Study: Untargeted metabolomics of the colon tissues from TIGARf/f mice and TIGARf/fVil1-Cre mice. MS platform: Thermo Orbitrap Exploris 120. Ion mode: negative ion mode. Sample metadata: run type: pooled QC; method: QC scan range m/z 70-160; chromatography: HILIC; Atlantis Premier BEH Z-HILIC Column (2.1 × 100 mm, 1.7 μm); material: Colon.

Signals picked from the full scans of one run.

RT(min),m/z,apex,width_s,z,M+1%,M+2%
6.34,116.9231,5.1e3,12,-,-,-
6.35,119.0173,8.3e4,3,-,-,-
6.35,114.0560,3.5e4,11,-,-,-
6.35,96.9696,3.1e4,2,-,-,-
6.35,100.0404,6.3e3,36,-,-,-
6.35,131.0348,5.4e3,3,-,-,-
6.36,84.9907,9.8e4,3,-,-,-
6.36,78.9592,5.2e4,3,-,-,-
6.36,112.9856,4.8e4,7,-,-,-
6.36,93.0094,4.6e4,4,-,-,-
6.36,112.0466,5.7e3,12,-,-,-
6.37,145.0268,8.1e4,9,-,-,-
6.37,98.9490,8.0e4,11,-,-,-
6.37,146.9869,1.9e4,4,-,-,-
6.38,115.0038,1.1e5,3,-,-,-
6.38,73.0295,1.1e5,24,-,-,-
6.38,80.0016,1.0e5,3,-,-,-
6.38,111.0202,7.9e4,3,-,-,-
6.38,78.9590,5.7e4,3,-,-,-
6.38,72.9931,4.3e4,5,-,-,-
6.38,92.0128,3.7e4,9,1,13,-
6.38,96.9696,3.1e4,5,-,-,-
6.38,99.9258,2.9e4,22,-,-,-
6.38,118.9268,2.0e4,3,-,-,-
6.39,94.9806,8.7e4,6,-,-,-
6.39,126.0309,7.0e4,2,-,-,-
6.39,104.0129,5.8e4,2,-,-,-
6.39,96.0091,4.5e4,5,-,-,-
6.39,76.9700,3.7e4,12,-,-,-
6.39,131.0347,5.6e3,2,-,-,-
6.40,74.0247,7.3e4,5,-,-,-
6.40,96.9601,6.6e4,9,-,-,-
6.40,109.0156,5.9e4,8,-,-,-
6.40,75.0088,5.7e4,5,-,-,-
6.40,78.9188,2.2e4,9,-,-,-
6.40,118.0296,5.1e3,3,-,-,-
6.40,143.9156,2.1e4,57,-,-,-
6.42,119.0172,8.5e4,2,-,-,-
6.42,113.0550,3.2e4,5,1,5,-
6.42,111.0088,2.1e4,39,-,-,-
6.42,118.9269,1.9e4,4,-,-,-
6.43,75.0087,5.6e4,2,1,3,-
6.43,110.0248,1.7e4,32,-,-,-
6.43,97.0409,6.7e3,54,-,-,-
6.43,148.0628,5.3e3,13,-,-,-
6.44,135.0424,1.1e5,15,-,-,-
6.44,80.0016,1.0e5,2,-,-,-
6.44,119.0170,9.7e4,16,-,-,-
6.44,117.9287,7.5e4,11,-,-,-
6.44,74.0247,7.1e4,1,-,-,-
6.44,130.0873,5.1e4,11,-,-,-
6.44,112.0152,4.3e4,2,-,-,-
6.44,79.0175,2.8e4,4,-,-,-
6.44,103.0175,1.4e4,3,-,-,-
6.44,129.0191,1.1e4,3,-,-,-
6.44,123.0311,8.4e3,13,-,-,-
6.44,146.9781,5.8e3,11,-,-,-
6.44,71.0138,4.0e4,6,-,-,-
6.44,94.0298,1.1e4,8,-,-,-
6.45,118.0159,7.4e4,6,-,-,-
6.45,109.0156,6.0e4,5,-,-,-
6.45,112.9225,2.6e4,2,-,-,-
6.45,80.9168,2.4e4,10,-,-,-
6.45,146.9870,1.9e4,7,-,-,-
6.46,113.0550,3.4e4,2,-,-,-
6.46,95.0250,2.0e4,8,-,-,-
6.46,114.9206,9.6e3,25,-,-,-
6.46,102.0641,8.8e3,60,-,-,-
6.46,108.0455,5.4e3,24,-,-,-
6.47,112.0234,6.3e3,22,-,-,-
6.48,126.0309,7.6e4,5,-,-,-
6.48,75.0087,5.9e4,3,-,-,-
6.48,123.9020,4.9e4,13,-,-,-
6.48,112.9856,4.9e4,5,-,-,-
6.48,148.9701,4.2e4,22,-,-,-
6.48,108.0315,3.3e4,1,-,-,-
6.48,83.0264,9.7e3,10,-,-,-
6.48,112.0568,5.9e3,9,-,-,-
6.49,146.9687,5.2e4,7,-,-,-
6.49,134.0177,1.2e4,26,-,-,-
6.49,111.0312,1.0e4,7,-,-,-
6.49,123.0311,7.8e3,7,-,-,-
6.50,79.0175,2.8e4,5,-,-,-
6.50,113.0487,1.0e4,181,-,-,-
6.51,96.9601,4.3e4,3,-,-,-
6.51,112.9224,2.6e4,6,-,-,-
6.51,118.9269,1.9e4,5,-,-,-
6.51,122.0247,1.1e4,33,-,-,-
6.52,113.0356,1.8e4,28,-,-,-
6.52,118.0411,7.0e3,171,-,-,-
6.52,131.0347,6.1e3,4,-,-,-
6.53,111.0200,9.0e4,14,-,-,-
6.53,98.9490,7.8e4,5,-,-,-
6.53,136.0264,4.2e4,9,-,-,-
6.53,119.9470,3.4e4,15,-,-,-
6.53,114.9205,1.1e4,24,-,-,-
6.53,120.0257,7.0e3,3,-,-,-
6.53,112.0463,5.5e3,4,-,-,-
6.53,130.0873,5.2e4,11,-,-,-
6.53,112.9855,4.7e4,1,1,3,-
6.53,96.0091,4.5e4,9,-,-,-
6.54,146.9869,2.1e4,4,-,-,-
6.55,80.0016,9.7e4,5,-,-,-
6.55,72.9931,4.6e4,11,-,-,-
6.55,112.9992,3.0e4,14,-,-,-
6.55,146.9597,2.7e4,8,-,-,-
6.55,103.0175,1.5e4,6,-,-,-
6.55,94.0298,1.0e4,4,-,-,-
6.55,141.0110,7.0e3,5,-,-,-
6.55,112.0467,5.8e3,8,-,-,-
6.56,145.0268,7.5e4,6,1,6,-
6.56,98.0247,5.6e4,4,-,-,-
6.56,96.9600,3.8e4,2,-,-,-
6.56,123.9020,3.8e4,5,-,-,-
6.56,108.0315,3.4e4,10,-,-,-
6.56,99.9258,2.4e4,30,-,-,-
6.56,115.0400,1.2e4,129,-,-,-
6.56,137.9866,5.2e3,25,-,-,-
6.57,80.0016,1.1e5,10,-,-,-
6.57,126.0309,7.6e4,9,-,-,-
6.57,74.0247,7.5e4,3,-,-,-
6.57,112.9856,5.0e4,6,-,-,-
6.57,100.9461,2.7e4,15,-,-,-
6.57,93.0167,5.1e3,18,-,-,-
6.58,94.9806,8.6e4,5,-,-,-
6.58,104.0128,5.8e4,10,-,-,-
6.58,112.0152,4.6e4,11,-,-,-
6.58,110.0360,2.3e4,204,-,-,-
6.58,103.0175,1.5e4,2,-,-,-
6.59,115.0037,9.4e4,7,-,-,-
6.59,71.0138,3.9e4,10,-,-,-
6.59,106.0285,2.4e4,51,1,7,-
6.59,87.0087,2.2e4,21,-,-,-
6.60,96.0091,4.7e4,7,-,-,-
6.60,123.0311,6.5e3,5,-,-,-
6.61,94.9806,8.8e4,1,-,-,-
6.61,119.0172,8.7e4,2,-,-,-
6.61,74.0247,7.8e4,2,-,-,-
6.61,104.0128,5.2e4,2,-,-,-
6.61,122.0345,1.7e4,3,-,-,-
6.61,155.0017,5.7e3,37,-,-,-
6.61,98.9490,7.8e4,5,-,-,-
6.61,116.0717,3.5e4,4,-,-,-
6.61,95.0250,2.1e4,5,-,-,-
6.61,129.0193,1.3e4,11,-,-,-
6.62,80.9168,2.2e4,27,-,-,-
6.63,92.0128,3.7e4,3,-,-,-
6.63,112.9992,2.9e4,3,-,-,-
6.64,93.0094,4.8e4,3,-,-,-
6.65,111.0200,8.9e4,9,-,-,-
6.65,115.0037,8.3e4,7,-,-,-
6.65,74.0247,7.3e4,3,-,-,-
6.65,112.9856,4.9e4,5,-,-,-
6.65,78.9590,3.5e4,7,-,-,-
6.66,72.9931,3.8e4,3,-,-,-
6.66,114.0560,3.6e4,12,-,-,-
6.66,112.9225,2.5e4,7,-,-,-
6.66,94.9806,8.6e4,3,-,-,-
6.66,118.0159,7.6e4,5,-,-,-
6.66,145.0268,7.6e4,3,-,-,-
6.66,93.0095,5.6e4,1,-,-,-
6.66,90.0280,2.0e4,3,-,-,-
6.67,112.0153,5.0e4,16,-,-,-
6.67,116.0716,3.3e4,2,-,-,-
6.67,94.0240,2.0e4,18,-,-,-
6.67,123.0311,7.9e3,6,-,-,-
6.67,134.0497,5.4e3,4,-,-,-
6.68,135.0424,1.1e5,5,-,-,-
6.68,108.0315,3.6e4,4,-,-,-
6.68,82.0172,8.3e3,52,-,-,-
6.69,145.0268,7.7e4,6,-,-,-
6.69,109.0158,5.4e4,3,-,-,-
6.69,88.9880,5.3e4,6,-,-,-
6.69,136.0264,4.6e4,52,-,-,-
6.69,93.0094,4.0e4,2,-,-,-
6.69,78.9590,3.4e4,5,-,-,-
6.69,146.9596,2.6e4,11,-,-,-
6.69,118.9269,1.8e4,9,-,-,-
6.70,74.0247,7.4e4,7,-,-,-
6.70,112.9855,4.8e4,1,-,-,-
6.70,112.9992,3.0e4,9,-,-,-
6.70,117.9287,6.6e4,7,-,-,-
6.72,117.9289,6.1e4,3,-,-,-
6.72,75.0088,5.6e4,2,-,-,-
6.72,112.9856,4.8e4,8,1,3,-
6.72,71.0139,3.5e4,3,-,-,-
6.72,108.0315,3.2e4,6,-,-,-
6.72,112.0406,1.1e4,40,-,-,-
6.73,126.0309,7.3e4,6,-,-,-
6.73,118.0159,7.2e4,3,-,-,-
6.73,104.0128,5.8e4,11,-,-,-
6.74,119.9469,3.4e4,3,-,-,-
6.74,75.0087,5.8e4,2,-,-,-
6.74,112.0233,5.3e3,72,-,-,-
6.75,84.9906,9.7e4,1,1,2,-
6.75,118.9269,1.9e4,64,-,-,-
6.76,98.9491,7.2e4,3,-,-,-
6.76,126.0310,7.1e4,4,-,-,-
6.76,109.0159,6.1e4,2,-,-,-
6.76,130.0873,5.0e4,6,-,-,-
6.76,96.0091,4.9e4,11,-,-,-
6.76,92.0254,4.6e4,3,-,-,-
6.76,123.9022,4.4e4,4,-,-,-
6.76,116.0717,3.7e4,3,-,-,-
6.76,78.9590,3.0e4,6,-,-,-
6.76,103.0400,1.5e4,24,-,-,-
6.77,121.0156,8.0e4,5,-,-,-
6.77,72.9931,4.1e4,5,-,-,-
6.77,92.0128,3.4e4,7,-,-,-
6.77,71.0138,3.4e4,4,-,-,-
6.77,90.0097,2.9e4,18,-,-,-
6.77,127.0149,2.2e4,16,-,-,-
6.77,146.9869,1.8e4,13,-,-,-
6.78,100.9461,2.8e4,9,-,-,-
6.78,122.0346,2.0e4,4,-,-,-
6.78,116.0254,1.8e4,38,-,-,-
6.78,151.0513,5.7e3,9,-,-,-
6.79,119.9470,3.5e4,5,-,-,-
6.79,102.0560,2.1e4,32,-,-,-
6.79,131.0349,6.4e3,6,-,-,-
6.81,98.9492,7.3e4,3,-,-,-
6.81,117.9290,5.9e4,3,-,-,-
6.82,84.9906,1.0e5,8,-,-,-
6.82,73.0296,1.0e5,3,-,-,-
6.82,118.0159,7.9e4,8,-,-,-
6.82,75.0087,5.6e4,5,-,-,-
6.82,79.0176,2.9e4,15,1,6,-
6.82,119.0364,2.0e4,17,-,-,-
6.82,146.9870,1.8e4,9,-,-,-
6.82,122.0235,1.1e4,49,-,-,-
6.82,111.0312,9.8e3,18,-,-,-
6.82,123.0311,8.2e3,4,-,-,-
6.83,80.0016,1.0e5,2,-,-,-
6.83,98.9490,8.3e4,8,-,-,-
6.83,126.0309,7.5e4,8,-,-,-
6.83,145.0268,7.4e4,6,-,-,-
6.83,78.9188,2.3e4,28,-,-,-
6.83,103.0175,1.6e4,5,-,-,-
6.83,121.0156,8.0e4,32,-,-,-
6.83,72.9931,3.9e4,12,-,-,-
6.83,94.0298,9.1e3,3,-,-,-
6.84,74.0247,7.2e4,7,-,-,-
6.84,148.9701,4.0e4,4,-,-,-
6.84,83.0279,6.4e3,7,-,-,-
6.85,80.0016,1.0e5,10,-,-,-
6.85,104.0128,5.9e4,11,-,-,-
6.85,114.0560,3.5e4,23,-,-,-
6.85,100.0040,5.6e3,117,-,-,-
6.86,108.0315,3.3e4,4,-,-,-
6.86,123.0311,7.1e3,12,-,-,-
6.87,92.0254,4.2e4,7,-,-,-
6.87,122.0345,1.8e4,8,-,-,-
6.87,136.0152,1.0e4,129,-,-,-
6.88,73.0295,1.1e5,5,-,-,-
6.88,84.9907,1.0e5,1,-,-,-
6.88,94.9806,8.6e4,5,-,-,-
6.88,115.0037,6.4e4,4,-,-,-
6.88,93.0094,5.8e4,6,-,-,-
6.88,116.0254,1.8e4,9,-,-,-
6.88,117.0557,6.8e3,71,-,-,-
6.88,146.0306,5.2e3,33,-,-,-
6.88,111.0200,8.7e4,13,-,-,-
6.88,111.0088,1.8e4,6,-,-,-
6.89,93.0096,4.9e4,4,-,-,-
6.89,100.9461,2.6e4,4,-,-,-
6.89,129.0193,1.1e4,5,-,-,-
6.89,100.0403,5.1e3,68,-,-,-
6.90,103.0175,1.5e4,4,-,-,-
6.90,110.0248,1.3e4,3,-,-,-
6.91,73.0295,1.1e5,2,-,-,-
6.91,119.9470,3.4e4,4,-,-,-
6.92,79.0176,2.7e4,3,-,-,-
6.92,78.9590,2.5e4,15,-,-,-
6.92,83.0265,1.0e4,9,-,-,-
6.92,75.0087,5.7e4,6,-,-,-
6.92,134.0500,4.8e3,6,-,-,-
6.93,74.0247,7.0e4,1,-,-,-
6.93,112.9225,2.9e4,13,-,-,-
6.93,146.9584,2.3e4,14,-,-,-
6.93,141.0095,7.6e3,6,-,-,-
6.93,112.0466,6.0e3,18,-,-,-
6.94,84.9906,1.0e5,7,-,-,-
6.94,116.0717,3.8e4,13,-,-,-
6.94,113.0550,3.4e4,36,-,-,-
6.94,102.0560,1.8e4,10,-,-,-
6.94,112.9372,1.7e4,3,-,-,-
6.95,145.0268,7.6e4,8,-,-,-
6.95,74.0247,7.6e4,3,-,-,-
6.95,92.0128,3.6e4,13,-,-,-
6.95,108.0315,3.1e4,6,-,-,-
6.95,79.9573,6.4e3,12,-,-,-
6.95,131.0348,5.4e3,7,-,-,-
6.96,94.9806,8.6e4,5,-,-,-
6.96,112.9856,5.2e4,5,-,-,-
6.96,127.0512,8.4e3,11,-,-,-
6.96,111.0088,1.7e4,16,-,-,-
6.96,113.0356,1.7e4,3,-,-,-
6.96,114.9205,9.6e3,5,-,-,-
6.96,94.0298,9.1e3,9,-,-,-
6.97,123.9020,5.0e4,20,-,-,-
6.97,111.0312,9.7e3,10,-,-,-
6.98,118.0159,7.9e4,10,-,-,-
6.98,119.9470,3.7e4,7,-,-,-
6.98,129.0193,1.0e4,3,-,-,-
6.99,96.0091,5.0e4,7,-,-,-
7.01,111.0200,8.0e4,5,-,-,-
7.01,74.0247,6.9e4,2,-,-,-
7.01,75.0087,6.0e4,13,-,-,-
7.01,110.0249,1.3e4,16,-,-,-
7.01,84.9907,1.0e5,6,-,-,-
7.01,98.0247,6.1e4,38,-,-,-
7.01,120.0258,5.6e3,3,-,-,-
7.02,88.9882,5.5e4,3,-,-,-
7.02,72.9931,3.4e4,5,-,-,-
7.02,108.0315,3.3e4,6,1,5,-
7.02,146.9591,2.6e4,12,-,-,-
7.02,147.0118,7.7e3,14,-,-,-
7.02,120.0258,7.6e3,3,-,-,-
7.02,112.0465,5.7e3,8,-,-,-
7.03,109.0156,5.7e4,11,-,-,-
7.03,112.9992,3.1e4,11,-,-,-
7.03,100.9461,2.7e4,7,-,-,-
7.03,95.0363,8.3e3,79,-,-,-
7.04,104.0128,5.8e4,7,-,-,-
7.04,79.0176,2.9e4,7,-,-,-
7.04,80.9168,2.3e4,6,-,-,-
7.04,78.9188,2.0e4,6,-,-,-
7.04,114.9206,1.0e4,4,-,-,-
7.04,111.0311,9.9e3,2,-,-,-
7.05,133.0142,1.3e5,15,-,-,-
7.05,98.9490,8.2e4,14,-,-,-
7.05,90.0277,2.1e4,12,-,-,-
7.05,99.9257,2.0e4,4,-,-,-
7.05,82.9541,4.9e3,36,-,-,-
7.06,84.9908,9.7e4,2,1,2,-
7.06,72.9931,3.3e4,2,-,-,-
7.07,93.0094,5.6e4,9,-,-,-
7.07,115.0037,5.1e4,5,-,-,-
7.07,112.0152,4.5e4,7,-,-,-
7.07,122.0346,1.7e4,16,-,-,-
7.08,135.0424,1.2e5,27,-,-,-
7.08,94.9806,8.5e4,4,-,-,-
7.08,119.9470,3.6e4,2,-,-,-
7.08,120.0388,4.9e3,3,-,-,-
7.09,96.0091,4.7e4,6,-,-,-
7.09,79.0175,3.0e4,6,-,-,-
7.09,90.0097,2.6e4,5,-,-,-
7.09,103.0175,1.3e4,6,-,-,-
7.10,104.0131,5.0e4,2,-,-,-
7.10,109.0159,4.9e4,2,-,-,-
7.10,123.9023,4.7e4,4,-,-,-
7.10,148.9701,3.9e4,22,-,-,-
7.10,96.9601,1.8e4,9,-,-,-
7.10,113.0356,1.8e4,12,-,-,-
7.10,94.9806,8.8e4,5,-,-,-
7.10,108.0316,3.6e4,2,-,-,-
7.10,119.0364,2.0e4,20,-,-,-
7.10,112.0539,1.5e4,6,-,-,-
7.10,83.0265,8.9e3,6,-,-,-
7.10,114.9205,8.4e3,6,-,-,-
7.11,146.9870,2.0e4,11,-,-,-
7.11,114.0197,1.0e4,158,-,-,-
7.11,111.0312,9.3e3,30,-,-,-
7.12,73.0295,1.1e5,4,-,-,-
7.12,118.0159,7.1e4,7,-,-,-
7.12,119.9470,3.6e4,3,-,-,-
7.12,76.9700,3.1e4,4,-,-,-
7.12,131.0348,5.4e3,11,-,-,-
7.13,92.0128,3.6e4,6,-,-,-
7.13,108.0315,3.2e4,5,-,-,-
7.13,123.0311,7.8e3,10,-,-,-
7.14,145.0268,7.6e4,8,-,-,-
7.14,130.9922,2.2e4,11,-,-,-
7.14,99.9258,1.8e4,94,-,-,-
7.15,84.9907,9.4e4,2,-,-,-
7.15,109.0158,5.6e4,4,-,-,-
7.15,112.9225,2.5e4,4,-,-,-
7.15,103.0175,1.2e4,2,-,-,-
7.16,111.0201,7.3e4,3,-,-,-
7.16,72.9931,3.3e4,16,-,-,-
7.18,114.0563,3.1e4,3,-,-,-
7.18,127.0149,2.1e4,54,-,-,-
7.19,88.9880,4.8e4,4,-,-,-
7.19,112.9992,2.8e4,4,-,-,-
7.19,140.0465,1.3e4,13,-,-,-
7.19,103.0175,1.2e4,2,-,-,-
7.19,114.9204,7.5e3,3,-,-,-
7.19,129.0921,5.4e3,53,-,-,-
7.19,111.0200,8.3e4,5,-,-,-
7.19,111.0088,1.8e4,7,-,-,-
7.20,94.9806,8.6e4,5,-,-,-
7.20,146.9594,2.3e4,2,-,-,-
7.20,94.0298,8.8e3,9,-,-,-
7.20,113.0244,5.9e3,99,-,-,-
7.20,131.0347,5.0e3,4,-,-,-
7.21,95.0250,2.2e4,24,-,-,-
7.22,96.0091,4.9e4,11,-,-,-
7.22,112.0153,4.4e4,18,-,-,-
7.22,76.9700,3.3e4,9,-,-,-
7.22,79.0175,2.8e4,6,-,-,-
